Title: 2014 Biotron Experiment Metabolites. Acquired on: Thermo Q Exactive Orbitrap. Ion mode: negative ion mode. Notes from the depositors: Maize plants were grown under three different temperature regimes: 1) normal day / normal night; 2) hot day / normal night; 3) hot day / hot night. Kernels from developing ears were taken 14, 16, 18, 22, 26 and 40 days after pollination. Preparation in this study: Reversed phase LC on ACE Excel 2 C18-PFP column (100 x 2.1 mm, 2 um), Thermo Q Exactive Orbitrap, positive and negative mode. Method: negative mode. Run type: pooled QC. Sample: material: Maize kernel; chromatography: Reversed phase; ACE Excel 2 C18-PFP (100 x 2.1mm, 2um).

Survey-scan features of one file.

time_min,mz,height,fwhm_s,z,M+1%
12.95,307.1549,1.7e4,3,-,-
12.96,238.0718,2.0e4,5,-,-
12.98,214.0508,7.2e4,5,1,15
12.98,297.1527,7.8e4,9,1,17
12.99,476.2770,1.9e4,4,-,-
12.99,250.9759,1.7e4,5,-,-
13.01,140.9861,1.4e5,15,-,-
13.01,248.0782,1.7e4,5,-,-
13.01,200.9863,1.5e4,6,-,-
13.01,112.9542,4.7e4,5,-,-
13.01,90.9803,2.8e4,5,-,-
13.01,113.0032,2.7e4,3,-,-
13.01,91.0159,1.5e4,3,-,-
13.02,112.9720,6.1e4,6,-,-
13.02,388.3067,1.7e4,4,-,-
13.02,113.0162,3.7e4,2,-,-
13.03,140.9861,1.3e5,2,-,-
13.03,249.1494,5.8e4,5,1,17
13.03,231.1389,2.7e4,5,-,-
13.04,89.0240,1.4e5,22,-,-
13.04,93.0075,9.4e4,10,-,-
13.04,249.1130,3.8e4,5,-,-
13.04,112.9526,3.5e4,5,-,-
13.04,96.9597,1.5e5,6,-,-
13.04,277.1438,9.7e4,8,-,-
13.04,98.9555,8.3e4,15,-,-
13.04,113.0173,5.4e4,3,-,-
13.04,91.0261,3.0e4,3,-,-
13.04,113.0105,2.4e4,8,-,-
13.05,264.9343,1.9e4,29,-,-
13.05,483.2719,1.5e4,4,-,-
13.06,179.1076,2.9e4,8,-,-
13.07,278.1475,1.9e4,6,-,-
13.07,656.8848,1.8e4,15,-,-
13.08,263.1650,9.9e4,6,1,20
13.08,451.2288,7.6e4,5,1,31
13.08,211.1336,1.8e4,6,-,-
13.08,187.9415,1.7e4,20,-,-
13.08,303.0264,3.4e4,5,-,-
13.08,505.1510,3.2e4,37,-,-
